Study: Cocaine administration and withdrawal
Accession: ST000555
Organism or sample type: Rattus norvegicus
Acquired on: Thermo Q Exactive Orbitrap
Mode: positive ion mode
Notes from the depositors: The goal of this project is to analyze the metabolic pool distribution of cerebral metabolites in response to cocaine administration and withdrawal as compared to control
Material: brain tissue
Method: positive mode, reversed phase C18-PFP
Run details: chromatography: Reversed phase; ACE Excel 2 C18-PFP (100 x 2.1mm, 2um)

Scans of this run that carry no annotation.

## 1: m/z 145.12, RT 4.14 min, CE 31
85.13|1000; 127.06|546; 86.10|63; 103.14|46; 99.06|45;
126.18|16; 100.95|12; 98.01|10

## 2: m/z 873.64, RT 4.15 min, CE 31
829.89|1000; 735.97|646; 848.96|479; 805.82|432; 762.19|418;
679.55|408; 836.07|231; 707.18|219; 631.35|156; 849.69|140;
634.53|122; 725.84|121; 821.58|97; 846.18|96

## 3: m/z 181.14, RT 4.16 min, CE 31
134.13|1000; 133.08|637; 135.10|215; 148.97|137; 162.04|43;
163.06|35; 160.91|27; 136.20|16

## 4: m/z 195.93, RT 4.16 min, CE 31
163.98|1000; 163.25|264; 134.15|233; 178.09|213; 177.07|196;
154.12|163; 135.13|159; 137.16|105; 179.09|65; 150.23|60;
151.07|58; 168.24|53; 153.14|53; 149.14|51

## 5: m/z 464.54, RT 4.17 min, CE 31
452.98|1000; 305.96|21; 335.14|16; 447.23|15; 273.52|13;
364.48|13; 229.69|13; 251.50|12; 221.16|12; 444.06|11;
329.62|11

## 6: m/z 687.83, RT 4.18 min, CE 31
670.37|1000; 656.90|337; 221.14|272; 273.50|231; 634.68|204;
295.55|184; 229.60|176; 251.48|166; 317.45|163; 669.58|151;
265.06|128; 309.08|112; 603.52|111; 243.22|102

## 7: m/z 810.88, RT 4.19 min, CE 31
745.68|1000; 494.80|118; 795.47|103; 594.34|91; 643.49|85;
739.36|81; 745.02|67; 799.84|63; 495.40|56; 681.04|49;
779.29|43; 797.38|43; 586.78|42; 790.67|40

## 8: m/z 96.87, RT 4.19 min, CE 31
55.20|1000; 79.06|949; 69.16|795; 68.51|256; 67.20|190;
56.04|71; 80.64|50; 64.17|43

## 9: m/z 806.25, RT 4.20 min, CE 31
762.30|1000; 631.38|163; 724.57|158; 634.54|114; 577.90|104;
707.19|68; 756.37|64; 512.24|43; 764.16|38; 578.63|36;
745.37|34; 574.68|28; 793.80|24; 708.39|22

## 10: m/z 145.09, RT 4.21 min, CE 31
85.11|1000; 127.02|535; 86.10|59; 103.09|45; 99.13|38

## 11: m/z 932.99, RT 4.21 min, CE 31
865.05|1000; 864.42|854; 738.45|666; 858.98|580; 636.98|533;
739.17|453; 538.16|327; 858.35|196; 707.20|175; 795.07|142;
759.56|98; 660.61|71; 866.34|63; 708.28|62

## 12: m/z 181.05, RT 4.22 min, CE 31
134.10|1000; 133.13|637; 135.15|196; 149.04|143; 163.07|67;
162.06|46; 132.13|40; 161.02|25; 138.19|21; 152.11|11

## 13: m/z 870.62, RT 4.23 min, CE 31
766.82|1000; 767.51|496; 842.49|283; 740.33|283; 836.74|238;
857.06|214; 791.49|177; 582.87|175; 762.55|163; 632.07|162;
840.61|157; 831.51|155; 582.23|149; 523.36|133

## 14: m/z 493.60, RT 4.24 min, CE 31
482.28|1000; 483.14|32; 291.20|28; 251.59|28; 335.14|27;
473.29|25; 229.74|23; 305.78|23; 476.35|22; 452.68|21;
300.11|20; 349.68|19; 364.29|18; 273.40|18

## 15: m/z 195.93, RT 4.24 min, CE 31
163.99|1000; 163.32|178; 178.06|109; 177.02|81; 154.15|57;
179.00|38; 151.04|33; 137.09|32; 135.20|31; 138.21|28;
134.13|27; 133.17|26; 149.07|26; 139.18|20

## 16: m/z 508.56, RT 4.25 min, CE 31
497.01|1000; 320.45|47; 349.79|37; 335.19|32; 251.53|31;
291.19|31; 273.59|30; 229.57|30; 488.09|24; 221.09|24;
305.97|22; 295.67|21; 300.06|21; 473.30|20

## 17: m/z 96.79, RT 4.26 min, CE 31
69.13|1000; 55.11|739; 79.04|565; 79.68|127; 89.10|67;
55.86|37; 97.04|34

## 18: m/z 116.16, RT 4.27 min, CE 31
70.10|1000; 83.99|184; 88.10|20; 98.13|20; 97.08|16;
116.08|14; 85.10|12; 57.20|11

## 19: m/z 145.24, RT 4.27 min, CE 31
85.10|1000; 127.07|505; 86.17|62; 103.16|53; 99.08|33

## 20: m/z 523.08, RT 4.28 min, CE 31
511.66|1000; 335.17|44; 291.07|37; 320.40|37; 305.93|36;
251.55|36; 349.82|35; 488.17|34; 273.58|29; 502.74|28;
229.68|28; 243.19|25; 221.05|25; 339.31|24

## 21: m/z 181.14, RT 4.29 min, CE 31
135.14|1000; 134.17|936; 163.08|674; 133.16|591; 149.06|173;
145.16|156; 107.09|141; 95.14|121; 139.11|97; 121.19|82;
123.11|71; 136.15|57; 164.15|43; 161.99|40

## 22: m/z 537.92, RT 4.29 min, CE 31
526.36|1000; 320.49|61; 502.68|53; 335.11|51; 273.64|50;
251.58|47; 305.86|45; 517.47|43; 221.08|43; 229.57|42;
349.86|39; 379.17|38; 364.41|35; 295.59|32

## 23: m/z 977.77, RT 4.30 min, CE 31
958.40|1000; 919.64|514; 910.53|429; 913.91|398; 955.48|386;
943.48|367; 935.67|323; 961.88|308; 966.58|307; 933.07|281;
896.66|243; 937.97|242; 933.71|236; 926.67|231

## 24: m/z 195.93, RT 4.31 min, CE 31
164.00|1000; 163.28|179; 178.07|118; 154.14|90; 177.04|88;
151.13|55; 179.01|48; 137.09|40; 138.13|31; 153.01|29;
135.14|29; 167.15|28; 150.18|27; 149.17|26

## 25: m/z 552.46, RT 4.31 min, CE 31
540.96|1000; 320.46|73; 273.47|71; 335.06|67; 517.38|67;
221.07|65; 532.05|60; 251.56|57; 229.57|56; 305.77|53;
349.84|53; 243.01|39; 295.52|38; 199.13|36

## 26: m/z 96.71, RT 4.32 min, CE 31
69.14|1000; 55.14|446; 79.19|271; 68.27|138; 57.37|26

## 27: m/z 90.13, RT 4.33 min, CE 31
72.12|1000; 62.22|175; 61.54|140; 73.15|101; 58.23|25;
59.64|13

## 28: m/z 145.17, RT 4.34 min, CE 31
85.10|1000; 127.04|508; 86.09|58; 103.13|44; 99.07|31;
101.06|10

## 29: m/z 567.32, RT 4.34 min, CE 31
555.74|1000; 273.53|88; 349.78|82; 546.92|77; 320.40|76;
251.54|66; 229.61|65; 532.11|64; 221.06|61; 305.83|60;
335.14|57; 295.74|51; 265.09|46; 300.03|42

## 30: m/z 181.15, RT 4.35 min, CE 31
134.14|1000; 133.15|580; 135.12|244; 149.05|222; 163.05|59;
132.30|56; 161.97|39; 160.90|29; 138.11|16; 136.10|16;
164.07|15
